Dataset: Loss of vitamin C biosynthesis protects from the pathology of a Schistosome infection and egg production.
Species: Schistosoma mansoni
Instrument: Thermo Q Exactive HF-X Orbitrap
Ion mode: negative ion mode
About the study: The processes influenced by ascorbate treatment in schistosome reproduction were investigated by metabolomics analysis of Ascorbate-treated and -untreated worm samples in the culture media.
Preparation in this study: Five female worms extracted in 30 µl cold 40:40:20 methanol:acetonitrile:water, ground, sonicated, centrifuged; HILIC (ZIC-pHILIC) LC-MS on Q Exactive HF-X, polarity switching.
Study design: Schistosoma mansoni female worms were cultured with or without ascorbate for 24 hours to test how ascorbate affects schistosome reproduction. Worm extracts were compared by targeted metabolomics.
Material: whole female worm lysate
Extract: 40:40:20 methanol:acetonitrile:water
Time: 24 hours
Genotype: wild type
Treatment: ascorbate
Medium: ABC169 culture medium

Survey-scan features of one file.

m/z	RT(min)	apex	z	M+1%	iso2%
538.948	9.87	1.1e5	-	-	-
126.020	9.87	1.0e5	-	-	-
291.084	9.89	5.5e5	-	-	-
625.186	9.89	3.3e5	1	22	-
375.116	9.89	2.8e5	1	20	-
311.970	9.89	2.1e5	-	-	-
506.006	9.89	1.6e5	-	-	-
213.150	9.89	1.1e5	-	-	-
137.036	9.89	9.8e4	-	-	-
263.471	9.89	9.0e4	-	-	-
505.781	9.90	1.8e5	-	-	-
513.974	9.90	1.5e5	-	-	-
506.202	9.92	2.9e5	-	-	-
243.062	9.92	2.7e5	-	-	-
549.952	9.92	2.1e5	-	-	-
294.986	9.92	1.6e5	-	-	-
252.993	9.92	1.5e5	-	-	-
264.976	9.92	1.4e5	-	-	-
159.066	9.92	1.4e5	-	-	-
800.436	9.92	1.2e5	1	70	-
158.926	9.92	9.2e4	-	-	-
350.458	9.92	9.0e4	-	-	-
134.047	9.94	2.0e6	1	5	-
603.957	9.94	5.6e5	1	16	-
301.475	9.94	5.5e5	-	-	-
202.026	9.94	3.3e5	1	18	-
90.971	9.94	2.2e5	-	-	-
159.015	9.94	1.6e5	-	-	-
546.943	9.94	1.5e5	-	-	-
547.945	9.94	1.3e5	-	-	-
96.970	9.96	2.2e6	-	-	-
516.973	9.96	1.8e6	2	45	-
527.970	9.96	1.6e6	1	11	4
217.003	9.96	1.6e6	1	7	-
264.474	9.96	1.5e6	-	-	-
252.491	9.96	1.4e6	-	-	-
294.484	9.96	1.0e6	-	-	-
543.945	9.96	7.5e5	1	13	-
392.904	9.96	7.3e5	1	13	18
609.962	9.96	6.4e5	1	20	-
132.982	9.96	3.8e5	-	-	-
625.935	9.96	3.7e5	1	26	-
549.940	9.96	3.6e5	1	20	-
528.458	9.96	3.0e5	1	33	-
565.955	9.96	2.5e5	-	-	-
781.458	9.96	2.5e5	2	52	-
524.962	9.96	2.1e5	2	39	-
408.012	9.96	2.0e5	-	-	-
260.862	9.96	2.0e5	-	-	-
1034.955	9.96	1.7e5	1	37	-
583.966	9.96	1.6e5	-	-	-
545.968	9.96	1.6e5	-	-	-
240.970	9.96	1.5e5	-	-	-
312.468	9.96	1.5e5	-	-	-
546.938	9.96	1.3e5	-	-	-
792.448	9.96	1.3e5	2	68	-
278.952	9.96	1.2e5	-	-	-
565.914	9.96	1.1e5	-	-	-
126.498	9.96	1.0e5	-	-	-
508.012	9.96	9.5e4	-	-	-
301.977	9.96	9.0e4	-	-	-
641.912	9.96	8.4e4	-	-	-
311.469	9.98	9.7e5	-	-	-
174.992	9.98	7.5e5	-	-	-
505.775	9.98	2.6e5	-	-	-
255.238	9.98	1.8e5	-	-	-
590.980	9.98	1.6e5	-	-	-
342.470	9.98	1.2e5	-	-	-
281.464	9.98	1.2e5	-	-	-
242.967	9.98	1.1e5	-	-	-
145.087	9.98	1.0e5	-	-	-
465.476	9.98	9.6e4	-	-	-
1012.984	9.98	9.5e4	-	-	-
535.951	10.00	1.9e5	2	64	-
338.067	10.00	1.8e5	-	-	-
139.007	10.00	1.6e5	-	-	-
312.464	10.00	1.1e5	-	-	-
587.939	10.00	8.9e4	-	-	-
162.020	10.00	8.8e4	-	-	-
308.979	10.02	5.5e5	-	-	-
236.992	10.02	2.0e5	-	-	-
538.956	10.02	1.4e5	-	-	-
179.056	10.04	2.3e6	-	-	-
742.069	10.04	2.6e5	1	25	-
137.940	10.04	2.6e5	-	-	-
480.972	10.04	2.0e5	-	-	-
165.067	10.04	1.1e5	-	-	-
306.067	10.04	1.1e5	-	-	-
247.057	10.06	2.4e6	1	8	-
304.079	10.06	4.6e5	1	15	-
211.001	10.06	2.1e5	-	-	-
667.065	10.06	1.8e5	-	-	-
141.019	10.06	1.1e5	-	-	-
185.057	10.06	9.2e4	-	-	-
269.039	10.06	9.1e4	-	-	-
611.145	10.08	1.6e6	1	24	10
229.047	10.08	1.2e6	1	8	-
305.069	10.08	8.9e5	2	21	-
113.036	10.08	3.5e5	-	-	-
620.020	10.08	1.6e5	-	-	-
440.951	10.08	9.5e4	-	-	-
361.100	10.10	3.7e5	-	-	-
333.029	10.10	1.7e5	-	-	-
633.127	10.10	1.6e5	1	25	-
180.067	10.10	1.2e5	-	-	-
78.959	10.11	9.9e5	-	-	-
165.058	10.11	3.5e5	-	-	-
164.979	10.11	3.3e5	-	-	-
165.023	10.11	2.9e5	-	-	-
424.977	10.11	2.4e5	-	-	-
334.089	10.11	1.4e5	-	-	-
165.040	10.11	1.3e5	-	-	-
205.035	10.11	1.0e5	-	-	-
165.026	10.11	1.0e5	-	-	-
101.061	10.13	2.0e6	-	-	-
109.041	10.13	1.7e5	-	-	-
121.005	10.13	1.1e5	-	-	-
170.833	10.13	9.7e4	-	-	-
307.151	10.13	8.7e4	-	-	-
156.991	10.15	1.4e6	-	-	-
236.024	10.15	3.4e5	-	-	-
554.123	10.15	2.7e5	-	-	-
170.057	10.15	2.0e5	-	-	-
116.972	10.15	8.4e4	-	-	-
319.024	10.17	4.4e5	-	-	-
313.004	10.17	3.1e5	-	-	-
208.935	10.17	2.3e5	-	-	-
255.230	10.17	1.7e5	-	-	-
165.040	10.17	1.6e5	-	-	-
318.028	10.17	1.1e5	-	-	-
173.958	10.17	9.6e4	-	-	-
283.261	10.17	9.1e4	-	-	-
210.932	10.17	9.0e4	-	-	-
165.059	10.19	3.8e5	1	11	-
215.051	10.19	1.8e5	-	-	-
328.925	10.21	1.3e5	-	-	-
209.030	10.21	1.1e5	-	-	-
232.925	10.21	1.0e5	-	-	-
423.993	10.21	9.1e4	-	-	-
588.075	10.23	1.7e6	1	20	4
156.991	10.23	1.5e6	-	-	-
402.011	10.23	1.1e6	1	10	-
78.959	10.23	1.0e6	-	-	-
154.947	10.23	2.1e5	-	-	-
610.057	10.23	1.7e5	-	-	-
336.899	10.23	1.3e5	-	-	-
406.093	10.23	8.6e4	-	-	-
96.970	10.25	2.3e6	-	-	-
258.921	10.25	1.7e5	-	-	-
164.980	10.27	3.8e5	-	-	-
406.902	10.27	1.9e5	-	-	-
121.005	10.27	1.2e5	-	-	-
255.157	10.27	1.0e5	-	-	-
275.089	10.29	6.0e5	-	-	-
232.979	10.29	1.1e5	-	-	-
440.133	10.29	1.0e5	-	-	-
101.061	10.31	2.0e6	-	-	-
262.963	10.31	5.3e5	-	-	-
194.906	10.31	4.5e5	-	-	-
206.968	10.31	2.8e5	-	-	-
165.058	10.31	2.5e5	-	-	-
165.016	10.31	2.1e5	-	-	-
272.883	10.31	9.5e4	-	-	-
226.942	10.33	2.8e5	-	-	-
340.940	10.33	1.2e5	-	-	-
318.095	10.33	9.4e4	-	-	-
195.906	10.33	8.8e4	-	-	-
202.943	10.33	8.5e4	-	-	-
288.960	10.35	9.9e5	-	-	-
88.988	10.35	7.6e5	-	-	-
366.937	10.35	3.2e5	-	-	-
288.950	10.35	2.9e5	-	-	-
287.963	10.35	2.5e5	-	-	-
90.995	10.35	1.9e5	-	-	-
210.972	10.35	1.6e5	-	-	-
222.942	10.35	1.2e5	-	-	-
255.309	10.35	9.7e4	-	-	-
290.957	10.35	9.0e4	-	-	-
174.937	10.36	1.8e6	-	-	-
270.926	10.36	4.9e5	-	-	-
200.945	10.36	2.6e5	-	-	-
158.009	10.36	1.2e5	-	-	-
370.979	10.36	9.6e4	-	-	-
136.040	10.38	1.0e6	-	-	-
284.949	10.38	2.2e5	-	-	-
304.935	10.38	2.1e5	-	-	-
194.936	10.38	1.9e5	-	-	-
96.977	10.38	1.8e5	-	-	-
135.971	10.40	1.3e6	-	-	-
168.981	10.40	4.8e5	-	-	-
184.989	10.40	1.4e5	-	-	-
156.927	10.40	8.7e4	-	-	-
165.021	10.42	3.6e5	1	13	-
194.878	10.42	2.9e5	-	-	-
254.894	10.42	1.6e5	-	-	-
306.899	10.42	1.3e5	-	-	-
126.031	10.42	9.9e4	-	-	-
97.959	10.44	7.1e5	-	-	-
79.957	10.44	6.9e5	-	-	-
352.833	10.44	2.4e5	-	-	-
308.048	10.44	1.2e5	-	-	-
176.934	10.44	1.2e5	-	-	-
374.815	10.44	1.2e5	-	-	-
111.947	10.44	1.0e5	-	-	-
89.009	10.44	8.5e4	-	-	-
232.883	10.46	7.6e5	-	-	-
195.927	10.46	7.3e5	1	10	-
472.782	10.46	3.1e5	-	-	-
488.755	10.46	1.4e5	-	-	-
358.841	10.46	1.3e5	-	-	-
314.877	10.46	1.2e5	-	-	-
236.884	10.46	1.2e5	-	-	-
217.948	10.46	1.2e5	-	-	-
592.730	10.46	1.1e5	-	-	-
198.919	10.46	1.0e5	-	-	-
259.839	10.46	9.7e4	-	-	-
178.913	10.46	9.2e4	-	-	-
218.886	10.46	8.7e4	-	-	-
176.917	10.48	9.1e5	-	-	-
336.859	10.48	4.4e5	-	-	-
178.963	10.48	2.5e5	-	-	-
456.808	10.48	2.1e5	-	-	-
134.916	10.48	2.1e5	-	-	-
180.981	10.48	1.2e5	-	-	-
262.987	10.48	1.1e5	-	-	-
312.894	10.48	1.0e5	-	-	-
196.885	10.50	3.1e5	-	-	-
218.905	10.50	2.6e5	-	-	-
238.892	10.50	2.6e5	-	-	-
225.414	10.50	1.9e5	-	-	-
254.866	10.50	1.7e5	-	-	-
255.310	10.50	8.7e4	-	-	-
604.070	10.52	1.4e6	1	15	5
194.930	10.52	8.8e5	-	-	-
218.944	10.52	4.3e5	-	-	-
120.035	10.52	2.1e5	-	-	-
175.937	10.52	1.8e5	-	-	-
276.847	10.52	1.8e5	-	-	-
254.911	10.52	1.0e5	-	-	-
89.044	10.52	9.3e4	-	-	-
138.971	10.54	2.0e6	-	-	-
252.915	10.54	1.3e6	-	-	-
216.919	10.54	1.8e5	-	-	-
194.937	10.54	1.7e5	-	-	-
260.873	10.54	1.5e5	-	-	-
253.914	10.54	1.1e5	-	-	-
200.986	10.54	1.0e5	-	-	-
140.966	10.54	8.9e4	-	-	-
165.015	10.56	2.3e5	-	-	-
291.084	10.56	2.1e5	-	-	-
205.035	10.56	1.0e5	-	-	-
626.052	10.56	9.9e4	-	-	-
261.073	10.58	8.0e5	1	10	-
380.016	10.58	9.5e4	-	-	-
304.079	10.58	8.8e4	-	-	-
247.057	10.59	1.6e6	1	7	-
229.047	10.59	5.1e5	-	-	-
113.036	10.59	1.9e5	-	-	-
535.081	10.59	1.5e5	-	-	-
221.067	10.59	9.6e4	-	-	-
154.062	10.61	1.2e6	1	6	-
164.981	10.63	3.2e5	-	-	-
258.921	10.65	1.9e5	-	-	-
208.935	10.67	2.1e5	-	-	-
210.932	10.67	1.2e5	-	-	-
276.932	10.67	1.1e5	-	-	-
101.061	10.69	2.1e6	-	-	-
191.020	10.69	1.2e6	-	-	-
165.058	10.69	2.7e5	-	-	-
96.970	10.71	1.4e6	-	-	-
358.089	10.71	2.6e5	-	-	-
202.943	10.71	1.3e5	-	-	-
139.007	10.71	1.2e5	-	-	-
272.089	10.71	1.2e5	-	-	-
166.023	10.73	2.5e6	-	-	-
194.906	10.73	7.5e5	-	-	-
296.999	10.73	4.3e5	-	-	-
216.981	10.73	2.7e5	-	-	-
312.973	10.73	2.1e5	-	-	-
165.015	10.73	2.1e5	-	-	-
165.023	10.73	2.0e5	-	-	-
272.883	10.73	1.6e5	-	-	-
170.997	10.73	1.4e5	-	-	-
195.906	10.73	1.2e5	-	-	-
248.973	10.73	1.0e5	-	-	-
485.981	10.73	1.0e5	-	-	-
179.056	10.75	2.3e6	-	-	-
339.200	10.75	8.5e4	-	-	-
94.981	10.77	2.4e6	-	-	-
244.952	10.77	6.4e5	-	-	-
165.059	10.77	3.1e5	-	-	-
226.942	10.77	1.6e5	-	-	-
322.930	10.77	1.4e5	-	-	-
156.936	10.77	1.1e5	-	-	-
78.959	10.79	2.5e6	-	-	-
134.047	10.79	1.2e6	-	-	-
463.999	10.79	4.5e5	1	13	-
479.973	10.79	1.9e5	-	-	-
325.520	10.79	1.5e5	-	-	-
174.947	10.79	1.3e5	-	-	-
652.047	10.79	1.1e5	-	-	-
501.955	10.79	1.1e5	-	-	-
87.009	10.81	6.1e5	-	-	-
273.002	10.81	8.9e4	-	-	-
564.952	10.83	3.9e5	1	31	-
165.016	10.83	1.8e5	-	-	-
336.899	10.83	1.5e5	-	-	-
374.968	10.83	1.2e5	-	-	-
463.986	10.83	1.1e5	-	-	-
165.021	10.85	4.4e5	-	-	-
402.995	10.85	4.3e5	-	-	-
203.023	10.85	1.2e5	-	-	-
526.925	10.85	8.7e4	-	-	-
94.981	10.86	2.5e6	-	-	-
482.961	10.86	2.3e6	1	11	4
281.972	10.86	4.8e5	2	25	-
504.943	10.86	2.7e5	-	-	-
304.061	10.86	1.8e5	-	-	-
240.977	10.86	1.7e5	-	-	-
520.917	10.86	1.1e5	-	-	-
255.309	10.86	9.6e4	-	-	-
137.044	10.86	8.6e4	-	-	-
372.971	10.88	9.6e5	1	15	-
191.068	10.88	8.4e5	-	-	-
251.962	10.88	4.6e5	-	-	-
184.986	10.88	1.3e5	-	-	-
504.931	10.88	1.1e5	-	-	-
165.015	10.88	1.0e5	-	-	-
252.960	10.88	8.7e4	-	-	-
87.009	10.90	1.2e6	1	4	-
191.004	10.90	1.8e5	-	-	-
282.971	10.90	9.2e4	-	-	-
191.015	10.92	7.0e5	-	-	-
371.975	10.92	2.5e5	-	-	-
191.034	10.92	1.1e5	-	-	-
213.186	10.92	1.1e5	-	-	-
194.027	10.92	1.1e5	-	-	-
114.056	10.94	2.5e6	-	-	-
293.997	10.94	1.2e6	-	-	-
308.978	10.94	1.8e5	-	-	-
310.966	10.94	1.7e5	-	-	-
310.979	10.94	1.6e5	-	-	-
332.961	10.94	8.9e4	-	-	-
481.977	10.96	7.2e5	1	13	-
273.010	10.96	5.9e5	1	14	19
213.002	10.96	2.8e5	-	-	-
295.993	10.96	2.3e5	-	-	-
405.029	10.96	1.0e5	-	-	-
228.976	10.96	8.5e4	-	-	-
281.480	10.98	4.2e5	2	23	-
168.999	10.98	4.1e5	1	13	-
290.968	10.98	2.9e5	-	-	-
402.011	10.98	1.9e5	-	-	-
225.412	10.98	1.7e5	-	-	-
101.061	11.00	1.9e6	-	-	-
154.966	11.00	6.3e5	-	-	-
147.030	11.00	3.1e5	-	-	-
282.479	11.00	9.5e4	-	-	-
190.970	11.02	8.3e5	1	8	-
217.016	11.02	2.1e5	-	-	-
225.414	11.02	1.1e5	-	-	-
191.023	11.04	9.9e5	1	15	-
191.026	11.04	5.2e5	-	-	-
191.027	11.04	2.8e5	-	-	-
172.970	11.04	1.6e5	-	-	-
156.991	11.06	1.4e6	-	-	-
131.082	11.06	1.2e6	-	-	-
165.015	11.06	1.7e5	-	-	-
173.009	11.08	2.6e6	-	-	-
94.981	11.09	2.3e6	-	-	-
87.009	11.09	7.6e5	-	-	-
213.086	11.09	1.3e5	-	-	-
141.019	11.09	1.0e5	-	-	-
744.084	11.11	1.9e5	1	27	-
165.023	11.11	1.8e5	-	-	-
179.056	11.13	2.0e6	-	-	-
137.940	11.13	1.5e5	-	-	-
114.056	11.15	2.3e6	-	-	-
371.538	11.15	3.3e5	2	39	-
241.012	11.15	3.3e5	-	-	-
404.131	11.15	1.1e5	-	-	-
119.059	11.17	1.5e5	-	-	-
339.200	11.17	1.0e5	-	-	-
129.019	11.19	1.4e6	1	4	-
85.029	11.19	7.2e5	-	-	-
184.986	11.19	9.9e4	-	-	-
361.974	11.19	9.6e4	-	-	-
255.309	11.19	9.4e4	-	-	-
376.945	11.21	4.4e5	1	9	-
344.074	11.21	1.2e5	-	-	-
238.870	11.23	6.0e5	-	-	-
162.893	11.23	3.4e5	-	-	-
242.873	11.23	3.2e5	-	-	-
159.894	11.23	2.5e5	-	-	-
161.894	11.23	1.8e5	-	-	-
414.887	11.23	1.7e5	-	-	-
165.015	11.23	1.6e5	-	-	-
158.893	11.23	1.4e5	-	-	-
408.889	11.23	9.8e4	-	-	-
398.956	11.23	9.1e4	-	-	-
